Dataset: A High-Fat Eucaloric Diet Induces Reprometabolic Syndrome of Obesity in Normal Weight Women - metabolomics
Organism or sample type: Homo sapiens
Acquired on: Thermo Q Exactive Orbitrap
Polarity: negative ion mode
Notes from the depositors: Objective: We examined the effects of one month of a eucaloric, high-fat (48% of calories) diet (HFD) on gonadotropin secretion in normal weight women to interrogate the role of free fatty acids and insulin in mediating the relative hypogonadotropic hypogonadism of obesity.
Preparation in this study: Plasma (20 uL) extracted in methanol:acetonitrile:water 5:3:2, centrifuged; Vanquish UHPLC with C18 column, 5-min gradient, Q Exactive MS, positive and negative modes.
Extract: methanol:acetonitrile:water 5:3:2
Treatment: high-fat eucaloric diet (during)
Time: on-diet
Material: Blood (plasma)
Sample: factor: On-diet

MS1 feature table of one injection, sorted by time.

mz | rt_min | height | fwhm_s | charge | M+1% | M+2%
150.030 | 3.41 | 4.0e5 | 60 | - | - | -
180.041 | 3.41 | 7.7e4 | 7 | - | - | -
188.076 | 3.41 | 7.2e4 | 5 | - | - | -
100.003 | 3.42 | 8.3e4 | 17 | - | - | -
116.923 | 3.42 | 3.4e5 | 13 | - | - | -
116.924 | 3.42 | 3.0e5 | 5 | - | - | -
79.029 | 3.42 | 2.3e5 | 52 | - | - | -
108.032 | 3.42 | 1.9e5 | 29 | - | - | -
106.069 | 3.42 | 1.3e5 | 33 | - | - | -
135.038 | 3.42 | 1.3e5 | 33 | - | - | -
212.077 | 3.42 | 9.1e4 | 26 | - | - | -
168.077 | 3.42 | 7.1e4 | 2 | - | - | -
134.054 | 3.43 | 3.5e5 | 47 | - | - | -
173.057 | 3.43 | 3.2e5 | 30 | - | - | -
209.058 | 3.43 | 1.8e5 | 23 | - | - | -
132.030 | 3.43 | 1.8e5 | 16 | - | - | -
123.038 | 3.43 | 1.4e5 | 42 | - | - | -
140.024 | 3.43 | 1.4e5 | 19 | - | - | -
106.011 | 3.43 | 1.2e5 | 5 | - | - | -
221.058 | 3.43 | 9.3e4 | 11 | - | - | -
91.012 | 3.43 | 9.0e4 | 4 | - | - | -
83.000 | 3.43 | 7.7e4 | 2 | - | - | -
76.986 | 3.43 | 7.5e4 | 5 | - | - | -
185.027 | 3.43 | 7.4e4 | 3 | - | - | -
267.120 | 3.43 | 6.4e4 | 2 | - | - | -
757.657 | 3.44 | 1.4e5 | 4 | - | - | -
380.256 | 3.44 | 1.2e5 | 3 | - | - | -
381.313 | 3.44 | 1.2e5 | 2 | - | - | -
348.302 | 3.44 | 7.6e4 | 2 | - | - | -
124.998 | 3.44 | 1.1e5 | 25 | - | - | -
402.313 | 3.44 | 1.0e5 | 3 | - | - | -
112.014 | 3.44 | 6.1e4 | 3 | - | - | -
351.252 | 3.45 | 2.3e5 | 4 | - | - | -
142.015 | 3.45 | 9.7e4 | 6 | - | - | -
70.816 | 3.45 | 9.7e4 | 2 | - | - | -
160.025 | 3.45 | 9.3e4 | 6 | - | - | -
445.372 | 3.46 | 9.7e4 | 2 | - | - | -
294.111 | 3.46 | 9.9e4 | 19 | - | - | -
254.080 | 3.46 | 8.9e4 | 21 | - | - | -
240.089 | 3.47 | 1.2e5 | 25 | - | - | -
344.138 | 3.47 | 1.2e5 | 26 | - | - | -
245.116 | 3.47 | 1.1e5 | 28 | - | - | -
190.109 | 3.47 | 9.7e4 | 7 | - | - | -
71.012 | 3.47 | 8.5e4 | 5 | - | - | -
160.087 | 3.47 | 8.3e4 | 21 | - | - | -
187.037 | 3.47 | 7.9e4 | 12 | - | - | -
130.027 | 3.48 | 1.0e5 | 8 | - | - | -
148.025 | 3.48 | 8.9e4 | 9 | - | - | -
209.083 | 3.48 | 6.0e4 | 4 | - | - | -
162.054 | 3.48 | 6.7e4 | 4 | - | - | -
295.143 | 3.48 | 6.6e4 | 2 | - | - | -
417.341 | 3.49 | 1.0e5 | 13 | - | - | -
147.075 | 3.49 | 9.0e4 | 25 | - | - | -
148.034 | 3.49 | 7.5e4 | 5 | - | - | -
258.100 | 3.49 | 6.8e4 | 6 | - | - | -
161.065 | 3.49 | 6.4e4 | 4 | - | - | -
123.019 | 3.49 | 3.3e5 | 45 | - | - | -
102.008 | 3.49 | 2.5e5 | 16 | - | - | -
80.000 | 3.49 | 2.0e5 | 6 | - | - | -
122.054 | 3.49 | 1.7e5 | 47 | - | - | -
77.013 | 3.49 | 1.1e5 | 45 | - | - | -
866.591 | 3.49 | 8.9e4 | 7 | - | - | -
467.287 | 3.49 | 8.2e4 | 19 | - | - | -
82.016 | 3.49 | 8.1e4 | 7 | - | - | -
864.576 | 3.49 | 7.5e4 | 3 | - | - | -
598.371 | 3.49 | 6.6e4 | 3 | - | - | -
743.543 | 3.49 | 5.4e4 | 2 | - | - | -
285.083 | 3.50 | 9.0e4 | 7 | - | - | -
206.076 | 3.50 | 8.4e4 | 10 | - | - | -
111.038 | 3.50 | 6.5e4 | 2 | - | - | -
161.010 | 3.51 | 1.1e5 | 3 | - | - | -
139.014 | 3.51 | 9.2e4 | 11 | - | - | -
259.095 | 3.51 | 7.6e4 | 18 | - | - | -
154.025 | 3.51 | 7.6e4 | 2 | - | - | -
225.053 | 3.51 | 7.1e4 | 5 | - | - | -
179.057 | 3.51 | 2.1e5 | 55 | - | - | -
148.087 | 3.51 | 6.8e4 | 2 | - | - | -
117.932 | 3.51 | 6.5e4 | 5 | - | - | -
403.325 | 3.52 | 7.5e4 | 5 | - | - | -
92.013 | 3.52 | 7.1e4 | 5 | - | - | -
158.059 | 3.52 | 6.5e4 | 6 | - | - | -
94.979 | 3.52 | 5.6e4 | 3 | - | - | -
186.086 | 3.54 | 6.2e4 | 6 | - | - | -
116.923 | 3.54 | 3.5e5 | 6 | - | - | -
145.038 | 3.54 | 1.9e5 | 9 | - | - | -
207.088 | 3.54 | 1.0e5 | 20 | - | - | -
716.524 | 3.54 | 9.2e4 | 10 | - | - | -
189.097 | 3.54 | 8.6e4 | 4 | - | - | -
200.077 | 3.54 | 8.5e4 | 6 | - | - | -
153.030 | 3.54 | 8.3e4 | 16 | - | - | -
217.120 | 3.54 | 8.1e4 | 3 | - | - | -
107.031 | 3.54 | 8.0e4 | 8 | - | - | -
244.095 | 3.54 | 7.9e4 | 2 | - | - | -
295.106 | 3.54 | 7.3e4 | 2 | - | - | -
688.582 | 3.54 | 6.8e4 | 4 | - | - | -
96.044 | 3.54 | 6.6e4 | 5 | - | - | -
89.023 | 3.54 | 6.3e4 | 3 | - | - | -
194.048 | 3.54 | 5.7e4 | 3 | - | - | -
671.351 | 3.55 | 9.0e4 | 9 | - | - | -
777.563 | 3.55 | 8.5e4 | 5 | - | - | -
106.051 | 3.55 | 8.4e4 | 8 | - | - | -
598.371 | 3.55 | 6.9e4 | 2 | - | - | -
168.077 | 3.55 | 6.2e4 | 3 | - | - | -
129.019 | 3.56 | 6.7e4 | 2 | - | - | -
359.149 | 3.56 | 6.2e4 | 3 | - | - | -
228.108 | 3.56 | 5.8e4 | 3 | - | - | -
864.577 | 3.57 | 8.4e4 | 3 | - | - | -
117.932 | 3.57 | 6.4e4 | 3 | - | - | -
93.027 | 3.58 | 1.8e5 | 33 | - | - | -
109.003 | 3.59 | 2.2e5 | 28 | - | - | -
96.019 | 3.59 | 1.0e5 | 22 | - | - | -
702.598 | 3.59 | 8.7e4 | 11 | - | - | -
154.025 | 3.59 | 6.5e4 | 2 | - | - | -
163.098 | 3.60 | 8.4e4 | 21 | - | - | -
240.100 | 3.60 | 4.1e5 | 41 | - | - | -
264.101 | 3.60 | 3.9e5 | 48 | - | - | -
197.057 | 3.60 | 3.5e5 | 31 | - | - | -
200.057 | 3.60 | 3.3e5 | 36 | - | - | -
187.081 | 3.60 | 3.2e5 | 40 | - | - | -
241.084 | 3.60 | 2.5e5 | 41 | - | - | -
148.070 | 3.60 | 2.5e5 | 59 | - | - | -
160.070 | 3.60 | 2.3e5 | 31 | - | - | -
267.112 | 3.60 | 2.2e5 | 8 | - | - | -
158.035 | 3.60 | 2.2e5 | 23 | - | - | -
208.062 | 3.60 | 2.0e5 | 10 | - | - | -
114.008 | 3.60 | 2.0e5 | 4 | - | - | -
214.092 | 3.60 | 1.8e5 | 32 | - | - | -
253.085 | 3.60 | 1.8e5 | 17 | - | - | -
282.111 | 3.60 | 1.8e5 | 28 | - | - | -
185.046 | 3.60 | 1.8e5 | 30 | - | - | -
162.030 | 3.60 | 1.7e5 | 32 | - | - | -
144.030 | 3.60 | 1.7e5 | 6 | - | - | -
217.084 | 3.60 | 1.7e5 | 28 | - | - | -
235.074 | 3.60 | 1.6e5 | 15 | - | - | -
224.069 | 3.60 | 1.5e5 | 29 | - | - | -
303.112 | 3.60 | 1.5e5 | 7 | - | - | -
332.138 | 3.60 | 1.5e5 | 3 | - | - | -
213.053 | 3.60 | 1.5e5 | 24 | - | - | -
226.073 | 3.60 | 1.5e5 | 12 | - | - | -
218.068 | 3.60 | 1.4e5 | 38 | - | - | -
262.085 | 3.60 | 1.4e5 | 37 | - | - | -
292.132 | 3.60 | 1.2e5 | 41 | - | - | -
306.122 | 3.60 | 1.2e5 | 10 | - | - | -
167.035 | 3.60 | 1.1e5 | 23 | - | - | -
106.047 | 3.60 | 1.0e5 | 11 | - | - | -
294.111 | 3.60 | 9.3e4 | 7 | - | - | -
128.009 | 3.60 | 9.2e4 | 10 | - | - | -
284.127 | 3.60 | 9.1e4 | 19 | - | - | -
149.009 | 3.60 | 8.9e4 | 4 | - | - | -
190.109 | 3.60 | 8.8e4 | 8 | - | - | -
162.054 | 3.60 | 8.2e4 | 7 | - | - | -
346.154 | 3.60 | 8.1e4 | 5 | - | - | -
135.019 | 3.61 | 2.2e5 | 33 | - | - | -
144.043 | 3.61 | 2.0e5 | 16 | - | - | -
216.052 | 3.61 | 9.7e4 | 25 | - | - | -
66.016 | 3.61 | 7.9e4 | 22 | - | - | -
180.041 | 3.61 | 7.2e4 | 12 | - | - | -
151.070 | 3.61 | 7.0e4 | 17 | - | - | -
161.010 | 3.61 | 6.9e4 | 4 | - | - | -
176.065 | 3.61 | 6.4e4 | 13 | - | - | -
215.057 | 3.61 | 6.8e4 | 8 | - | - | -
111.038 | 3.61 | 6.5e4 | 4 | - | - | -
114.948 | 3.63 | 9.4e4 | 10 | - | - | -
116.923 | 3.63 | 3.1e5 | 3 | - | - | -
92.013 | 3.63 | 7.4e4 | 4 | - | - | -
129.019 | 3.63 | 7.0e4 | 3 | - | - | -
185.070 | 3.64 | 1.0e5 | 30 | - | - | -
221.058 | 3.64 | 8.5e4 | 11 | - | - | -
213.097 | 3.64 | 7.0e4 | 5 | - | - | -
200.077 | 3.64 | 7.0e4 | 3 | - | - | -
118.003 | 3.64 | 4.4e5 | 6 | - | - | -
132.019 | 3.64 | 3.9e5 | 23 | - | - | -
174.041 | 3.64 | 3.8e5 | 5 | - | - | -
123.030 | 3.64 | 3.7e5 | 27 | - | - | -
138.030 | 3.64 | 3.6e5 | 30 | - | - | -
141.020 | 3.64 | 3.5e5 | 11 | - | - | -
163.025 | 3.64 | 3.3e5 | 3 | - | - | -
145.014 | 3.64 | 3.3e5 | 2 | - | - | -
98.035 | 3.64 | 2.9e5 | 46 | - | - | -
133.014 | 3.64 | 2.8e5 | 5 | - | - | -
186.041 | 3.64 | 2.7e5 | 7 | - | - | -
136.014 | 3.64 | 2.5e5 | 10 | - | - | -
144.019 | 3.64 | 2.0e5 | 11 | - | - | -
162.041 | 3.64 | 1.9e5 | 5 | - | - | -
156.031 | 3.64 | 1.9e5 | 6 | - | - | -
133.998 | 3.64 | 1.9e5 | 2 | - | - | -
121.014 | 3.64 | 1.6e5 | 2 | - | - | -
172.026 | 3.64 | 1.5e5 | 4 | - | - | -
148.014 | 3.64 | 1.5e5 | 6 | - | - | -
198.042 | 3.64 | 1.3e5 | 7 | - | - | -
171.030 | 3.64 | 1.3e5 | 6 | - | - | -
204.052 | 3.64 | 1.1e5 | 25 | - | - | -
148.025 | 3.64 | 1.1e5 | 7 | - | - | -
142.015 | 3.64 | 1.1e5 | 3 | - | - | -
149.009 | 3.64 | 1.1e5 | 6 | - | - | -
160.025 | 3.64 | 1.0e5 | 9 | - | - | -
171.042 | 3.64 | 9.4e4 | 13 | - | - | -
82.016 | 3.64 | 8.4e4 | 8 | - | - | -
201.052 | 3.64 | 8.1e4 | 7 | - | - | -
149.065 | 3.64 | 5.3e4 | 2 | - | - | -
